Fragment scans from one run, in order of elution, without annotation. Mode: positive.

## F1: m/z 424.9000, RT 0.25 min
m/z (Th) & intensity \\
90.9768 & 999 \\
220.9349 & 641 \\
288.9219 & 372 \\

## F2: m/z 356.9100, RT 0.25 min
m/z (Th) & intensity \\
90.9768 & 999 \\
220.9349 & 646 \\
288.9219 & 296 \\

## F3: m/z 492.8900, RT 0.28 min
m/z (Th) & intensity \\
56.8996 & 59 \\
58.9905 & 55 \\
80.9482 & 60 \\
90.9766 & 997 \\
102.1003 & 64 \\
142.0313 & 70 \\
161.1616 & 64 \\
201.2533 & 81 \\
220.9353 & 687 \\
288.9212 & 999 \\
289.9254 & 100 \\
400.8471 & 81 \\

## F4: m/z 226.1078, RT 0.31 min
m/z (Th) & intensity \\
56.9653 & 44 \\
69.0703 & 44 \\
83.0858 & 38 \\
87.0443 & 308 \\
90.9768 & 931 \\
105.0334 & 95 \\
109.1010 & 43 \\
113.9637 & 90 \\
114.9565 & 45 \\
117.9798 & 78 \\
140.0707 & 335 \\
158.9644 & 42 \\
161.9700 & 121 \\
162.9676 & 40 \\
184.9692 & 392 \\
185.9277 & 37 \\
203.9394 & 160 \\
207.9871 & 37 \\
208.9432 & 138 \\
226.1078 & 999 \\

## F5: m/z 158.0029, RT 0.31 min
m/z (Th) & intensity \\
55.9350 & 103 \\
69.0703 & 43 \\
78.9973 & 85 \\
79.0215 & 451 \\
84.9599 & 418 \\
88.9685 & 41 \\
90.9769 & 71 \\
97.0078 & 326 \\
102.0915 & 53 \\
102.9704 & 77 \\
106.9921 & 582 \\
111.0805 & 47 \\
111.9684 & 105 \\
115.9643 & 127 \\
117.9595 & 88 \\
125.0027 & 999 \\
128.9509 & 153 \\
130.9822 & 61 \\
135.9454 & 84 \\
146.9614 & 82 \\

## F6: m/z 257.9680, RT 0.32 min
m/z (Th) & intensity \\
84.9600 & 219 \\
100.9509 & 52 \\
234.9516 & 999 \\
235.9522 & 67 \\
257.9696 & 103 \\

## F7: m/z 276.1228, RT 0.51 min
m/z (Th) & intensity \\
84.9598 & 23 \\
99.0441 & 25 \\
114.0551 & 208 \\
212.0919 & 389 \\
213.0953 & 78 \\
217.1098 & 59 \\
234.9515 & 21 \\
235.1699 & 119 \\
258.1132 & 21 \\
276.1230 & 999 \\

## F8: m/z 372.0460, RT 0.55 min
m/z (Th) & intensity \\
91.0574 & 43 \\
232.0735 & 340 \\
233.0770 & 52 \\
260.0681 & 999 \\
261.0716 & 179 \\
278.0782 & 45 \\

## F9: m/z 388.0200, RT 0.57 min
m/z (Th) & intensity \\
62.0424 & 56 \\
193.9228 & 72 \\
225.1239 & 71 \\
232.0737 & 156 \\
232.9285 & 89 \\
260.0681 & 636 \\
276.0417 & 999 \\
277.0440 & 158 \\
326.1595 & 122 \\

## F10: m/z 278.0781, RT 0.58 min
m/z (Th) & intensity \\
57.0705 & 266 \\
149.0235 & 999 \\
213.9233 & 236 \\
235.1697 & 125 \\
238.0864 & 241 \\
260.0696 & 46 \\
278.0782 & 632 \\

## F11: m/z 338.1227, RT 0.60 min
m/z (Th) & intensity \\
192.1023 & 999 \\
193.1057 & 207 \\
258.1516 & 45 \\
276.1580 & 223 \\
286.7760 & 43 \\
338.1217 & 53 \\

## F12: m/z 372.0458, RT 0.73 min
m/z (Th) & intensity \\
73.0471 & 230 \\
91.0575 & 499 \\
232.0738 & 397 \\
233.0778 & 73 \\
260.0681 & 999 \\
261.0714 & 158 \\
278.0776 & 140 \\
285.0098 & 209 \\
286.0092 & 70 \\
304.0583 & 41 \\
355.0712 & 104 \\

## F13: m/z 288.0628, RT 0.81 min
m/z (Th) & intensity \\
90.9768 & 999 \\
111.0443 & 41 \\
119.0855 & 51 \\
154.0869 & 40 \\
212.0921 & 104 \\
220.9343 & 338 \\
224.0921 & 174 \\
237.9083 & 109 \\
288.0614 & 204 \\

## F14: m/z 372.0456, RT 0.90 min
m/z (Th) & intensity \\
73.0472 & 129 \\
91.0575 & 470 \\
232.0736 & 541 \\
233.0764 & 86 \\
260.0681 & 999 \\
261.0714 & 185 \\
278.0785 & 170 \\
285.0096 & 202 \\
286.0096 & 40 \\
304.0575 & 84 \\
355.0705 & 117 \\

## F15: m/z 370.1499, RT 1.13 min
m/z (Th) & intensity \\
73.0472 & 193 \\
91.0574 & 534 \\
147.0648 & 45 \\
151.0993 & 121 \\
169.1098 & 169 \\
173.1193 & 44 \\
192.1026 & 120 \\
218.1180 & 54 \\
244.0977 & 116 \\
262.1439 & 154 \\
264.1595 & 275 \\
268.9791 & 71 \\
280.1163 & 59 \\
282.1690 & 60 \\
285.0091 & 351 \\
290.1400 & 52 \\
308.1497 & 308 \\
326.1595 & 999 \\
327.1616 & 247 \\
355.0705 & 226 \\
370.1492 & 408 \\

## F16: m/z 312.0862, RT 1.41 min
m/z (Th) & intensity \\
57.0706 & 41 \\
84.9601 & 48 \\
100.0953 & 31 \\
182.0603 & 47 \\
210.0554 & 675 \\
211.0580 & 138 \\
248.9001 & 136 \\
254.0446 & 449 \\
266.9112 & 65 \\
270.9160 & 50 \\
272.0904 & 50 \\
281.6986 & 39 \\
288.9271 & 221 \\
312.0861 & 999 \\

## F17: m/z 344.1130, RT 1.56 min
m/z (Th) & intensity \\
211.0995 & 999 \\
212.1028 & 146 \\
232.9287 & 43 \\
300.1225 & 585 \\
301.1271 & 106 \\
344.1133 & 207 \\

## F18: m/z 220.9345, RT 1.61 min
m/z (Th) & intensity \\
58.0656 & 109 \\
90.9767 & 999 \\
119.0493 & 136 \\
174.9850 & 89 \\
178.1223 & 116 \\

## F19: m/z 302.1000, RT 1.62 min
m/z (Th) & intensity \\
198.0917 & 277 \\
199.0954 & 48 \\
240.1018 & 531 \\
241.1044 & 87 \\
258.1124 & 999 \\
259.1160 & 160 \\
302.1030 & 221 \\

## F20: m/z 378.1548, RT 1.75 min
m/z (Th) & intensity \\
188.1076 & 207 \\
189.1142 & 45 \\
228.1022 & 999 \\
229.1053 & 145 \\
288.1230 & 120 \\
302.1374 & 66 \\
378.1561 & 98 \\

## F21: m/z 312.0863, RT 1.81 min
m/z (Th) & intensity \\
84.9597 & 61 \\
113.0880 & 34 \\
139.0852 & 34 \\
156.0119 & 46 \\
179.9922 & 37 \\
192.9107 & 60 \\
230.8662 & 45 \\
248.9007 & 267 \\
266.9102 & 72 \\
268.0604 & 555 \\
269.0648 & 60 \\
288.9269 & 223 \\
312.0861 & 999 \\

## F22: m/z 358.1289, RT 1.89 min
m/z (Th) & intensity \\
210.0916 & 65 \\
211.0993 & 999 \\
212.1028 & 172 \\
285.0992 & 93 \\
286.1070 & 145 \\
314.1382 & 493 \\
315.1414 & 98 \\
358.1288 & 210 \\

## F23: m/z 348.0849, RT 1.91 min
m/z (Th) & intensity \\
107.8988 & 37 \\
113.0833 & 36 \\
141.9305 & 38 \\
193.8882 & 43 \\
276.0629 & 62 \\
293.9620 & 41 \\
348.0846 & 999 \\

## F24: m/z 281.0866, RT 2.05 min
m/z (Th) & intensity \\
92.0495 & 303 \\
93.0527 & 143 \\
108.0444 & 464 \\
109.0478 & 232 \\
122.0714 & 67 \\
124.0870 & 948 \\
125.0907 & 475 \\
156.0114 & 474 \\
157.0151 & 411 \\
158.0069 & 341 \\
186.0330 & 47 \\
204.0439 & 942 \\
205.0470 & 999 \\
206.0391 & 784 \\
207.0425 & 59 \\
213.1134 & 66 \\
214.1171 & 144 \\
281.0870 & 775 \\

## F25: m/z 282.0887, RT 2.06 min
m/z (Th) & intensity \\
92.0495 & 170 \\
108.0444 & 255 \\
109.0478 & 50 \\
122.0713 & 40 \\
124.0870 & 580 \\
125.0907 & 101 \\
157.0150 & 47 \\
158.0069 & 440 \\
159.0103 & 42 \\
204.0440 & 63 \\
205.0469 & 107 \\
206.0391 & 999 \\
207.0429 & 95 \\
213.1136 & 73 \\
282.0897 & 175 \\

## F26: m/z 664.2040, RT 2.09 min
m/z (Th) & intensity \\
137.0211 & 47 \\
188.1070 & 52 \\
207.0266 & 177 \\
210.0891 & 999 \\
211.0928 & 123 \\
228.0997 & 780 \\
229.1031 & 102 \\
301.0717 & 49 \\
324.1206 & 102 \\
342.1314 & 186 \\
368.1109 & 185 \\
386.1214 & 773 \\
387.1247 & 150 \\

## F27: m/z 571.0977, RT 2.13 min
m/z (Th) & intensity \\
293.0133 & 161 \\
301.0725 & 999 \\
302.0753 & 127 \\

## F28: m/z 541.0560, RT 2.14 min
m/z (Th) & intensity \\
92.0495 & 91 \\
108.0444 & 152 \\
156.0114 & 999 \\
157.0150 & 58 \\
271.0316 & 629 \\
272.0341 & 70 \\

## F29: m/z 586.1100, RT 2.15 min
m/z (Th) & intensity \\
92.0496 & 45 \\
108.0445 & 103 \\
156.0115 & 846 \\
157.0150 & 50 \\
271.0317 & 999 \\
272.0344 & 111 \\
314.9950 & 195 \\

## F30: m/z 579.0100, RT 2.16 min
m/z (Th) & intensity \\
156.0117 & 178 \\
180.9943 & 42 \\
271.0315 & 54 \\
272.0002 & 69 \\
301.0723 & 231 \\
308.9882 & 572 \\
310.1078 & 61 \\
326.9902 & 168 \\
345.0003 & 999 \\
363.0110 & 168 \\
430.0170 & 41 \\
500.3350 & 44 \\
507.4880 & 43 \\
579.0018 & 165 \\

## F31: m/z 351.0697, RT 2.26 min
m/z (Th) & intensity \\
90.9767 & 142 \\
173.0949 & 448 \\
174.0978 & 44 \\
205.0850 & 465 \\
206.0877 & 59 \\
287.1075 & 25 \\
334.1643 & 21 \\
351.0695 & 999 \\

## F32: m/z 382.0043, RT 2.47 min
m/z (Th) & intensity \\
159.0656 & 294 \\
164.1073 & 138 \\
272.0924 & 55 \\
304.1181 & 60 \\
340.9791 & 186 \\
350.1600 & 208 \\
358.9892 & 999 \\
359.9926 & 60 \\
377.0001 & 130 \\

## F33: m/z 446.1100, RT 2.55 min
m/z (Th) & intensity \\
73.0470 & 121 \\
91.0573 & 398 \\
98.9165 & 31 \\
107.1184 & 33 \\
122.0965 & 38 \\
149.0450 & 35 \\
167.0555 & 138 \\
181.8285 & 32 \\
188.8401 & 29 \\
225.1045 & 48 \\
253.1332 & 140 \\
254.1411 & 216 \\
285.1230 & 35 \\
286.1308 & 78 \\
320.7477 & 34 \\
347.4009 & 40 \\
359.0293 & 154 \\
446.1055 & 999 \\

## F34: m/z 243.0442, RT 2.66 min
m/z (Th) & intensity \\
105.0333 & 45 \\
179.0014 & 132 \\
197.0123 & 999 \\
198.0156 & 65 \\
215.0229 & 333 \\
220.0292 & 62 \\
220.9068 & 49 \\
220.9926 & 47 \\

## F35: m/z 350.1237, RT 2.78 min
m/z (Th) & intensity \\
90.9767 & 226 \\
194.1183 & 97 \\
201.1149 & 28 \\
220.9345 & 27 \\
272.0923 & 66 \\
282.9053 & 26 \\
290.1020 & 54 \\
332.1126 & 618 \\
333.1160 & 140 \\
350.1240 & 999 \\

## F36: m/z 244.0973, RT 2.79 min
m/z (Th) & intensity \\
84.9601 & 11 \\
86.0962 & 10 \\
179.0023 & 17 \\
197.0121 & 108 \\
206.9889 & 10 \\
215.0227 & 19 \\
220.9048 & 18 \\
244.0968 & 999 \\

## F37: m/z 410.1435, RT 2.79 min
m/z (Th) & intensity \\
118.0864 & 66 \\
260.0912 & 73 \\
289.1301 & 141 \\
334.1289 & 109 \\
377.1474 & 999 \\
378.1515 & 215 \\

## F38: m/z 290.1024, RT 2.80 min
m/z (Th) & intensity \\
84.9601 & 47 \\
90.9767 & 736 \\
216.1025 & 95 \\
220.9347 & 288 \\
228.1019 & 349 \\
244.0968 & 999 \\
245.1001 & 136 \\
246.1124 & 51 \\
272.0903 & 41 \\
290.1023 & 558 \\

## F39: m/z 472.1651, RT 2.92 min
m/z (Th) & intensity \\
58.9540 & 21 \\
149.1111 & 25 \\
151.0993 & 42 \\
152.1060 & 35 \\
162.0914 & 53 \\
225.1387 & 121 \\
226.1462 & 121 \\
241.1338 & 41 \\
253.1333 & 116 \\
254.1406 & 118 \\
269.1287 & 48 \\
286.1306 & 60 \\
327.2484 & 28 \\
348.9472 & 36 \\
444.1696 & 43 \\
472.1646 & 999 \\

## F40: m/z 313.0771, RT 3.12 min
m/z (Th) & intensity \\
92.0495 & 289 \\
93.0528 & 134 \\
108.0444 & 481 \\
109.0478 & 214 \\
154.0612 & 40 \\
155.0694 & 72 \\
156.0115 & 509 \\
156.0770 & 999 \\
157.0151 & 419 \\
157.0811 & 455 \\
158.0069 & 387 \\
158.0815 & 58 \\
218.0234 & 73 \\
219.0262 & 81 \\
220.0180 & 65 \\
245.1033 & 131 \\
246.1066 & 259 \\
313.0775 & 774 \\

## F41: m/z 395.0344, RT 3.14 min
m/z (Th) & intensity \\
349.0256 & 63 \\
355.0449 & 197 \\
367.0389 & 880 \\
368.0406 & 129 \\
370.0262 & 110 \\
385.0492 & 999 \\
386.0498 & 112 \\

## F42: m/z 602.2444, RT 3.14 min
m/z (Th) & intensity \\
58.0657 & 45 \\
84.0810 & 180 \\
219.1172 & 44 \\
229.1011 & 41 \\
247.1112 & 41 \\
292.1694 & 999 \\
293.1728 & 259 \\
311.0808 & 211 \\

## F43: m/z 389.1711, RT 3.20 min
m/z (Th) & intensity \\
298.0704 & 110 \\
316.0815 & 999 \\
317.0849 & 167 \\
344.1135 & 209 \\
345.1177 & 47 \\

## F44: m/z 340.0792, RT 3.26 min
m/z (Th) & intensity \\
57.8900 & 29 \\
58.0657 & 44 \\
80.9480 & 70 \\
90.8691 & 32 \\
204.9330 & 50 \\
296.1240 & 233 \\
297.1276 & 39 \\
340.0791 & 999 \\

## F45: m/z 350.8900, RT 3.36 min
m/z (Th) & intensity \\
66.9062 & 57 \\
80.8736 & 60 \\
80.8811 & 58 \\
90.9766 & 999 \\
145.8471 & 74 \\
274.0947 & 63 \\
282.9047 & 264 \\
300.9149 & 67 \\
324.0826 & 110 \\

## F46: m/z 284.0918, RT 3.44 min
m/z (Th) & intensity \\
89.0597 & 91 \\
133.0864 & 37 \\
156.0112 & 145 \\
197.0133 & 86 \\
215.0235 & 39 \\
220.0273 & 42 \\
228.1011 & 59 \\
284.0912 & 999 \\

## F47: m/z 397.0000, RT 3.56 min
m/z (Th) & intensity \\
169.0639 & 40 \\
180.0324 & 160 \\
204.0323 & 999 \\
205.0366 & 127 \\
206.0477 & 69 \\
220.0273 & 968 \\
221.0313 & 84 \\
267.9941 & 760 \\
268.9958 & 43 \\
397.0037 & 336 \\

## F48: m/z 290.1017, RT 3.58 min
m/z (Th) & intensity \\
90.9767 & 679 \\
200.1059 & 28 \\
220.9352 & 184 \\
228.1021 & 106 \\
244.0963 & 40 \\
272.0915 & 549 \\
273.0948 & 72 \\
290.1018 & 999 \\

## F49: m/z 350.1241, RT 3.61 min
m/z (Th) & intensity \\
90.9767 & 478 \\
98.0601 & 53 \\
138.0915 & 286 \\
156.0658 & 52 \\
163.0998 & 336 \\
166.0864 & 620 \\
167.0943 & 220 \\
178.0866 & 161 \\
215.0949 & 49 \\
229.1102 & 47 \\
243.0888 & 116 \\
261.0989 & 102 \\
271.0842 & 240 \\
282.9046 & 63 \\
289.1304 & 170 \\
317.1257 & 999 \\
318.1300 & 240 \\

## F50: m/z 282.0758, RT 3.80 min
m/z (Th) & intensity \\
55.0088 & 320 \\
84.9600 & 664 \\
89.0599 & 999 \\
90.9769 & 465 \\
92.0578 & 820 \\
204.9337 & 551 \\
216.9507 & 858 \\
232.9278 & 806 \\
234.9598 & 490 \\
236.1414 & 992 \\
259.9630 & 422 \\
280.2837 & 458 \\
282.0763 & 913 \\

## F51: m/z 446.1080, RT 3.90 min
m/z (Th) & intensity \\
56.8966 & 52 \\
73.0471 & 92 \\
90.0979 & 64 \\
91.0574 & 457 \\
143.0937 & 70 \\
149.0237 & 289 \\
167.0562 & 129 \\
209.1431 & 70 \\
236.8897 & 78 \\
253.1341 & 999 \\
254.1365 & 132 \\
257.1302 & 94 \\
269.1286 & 133 \\
317.0953 & 88 \\
352.0315 & 74 \\
359.0279 & 238 \\
360.0335 & 104 \\
446.1041 & 268 \\

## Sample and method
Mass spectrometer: Q Exactive
Sample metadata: run type: standard; material: sulfa drug standard mix (sulfamethazine, sulfamethizole, sulfachloropyridazine, amitriptyline, coumarin 314)
Dataset: ONR RatStudy
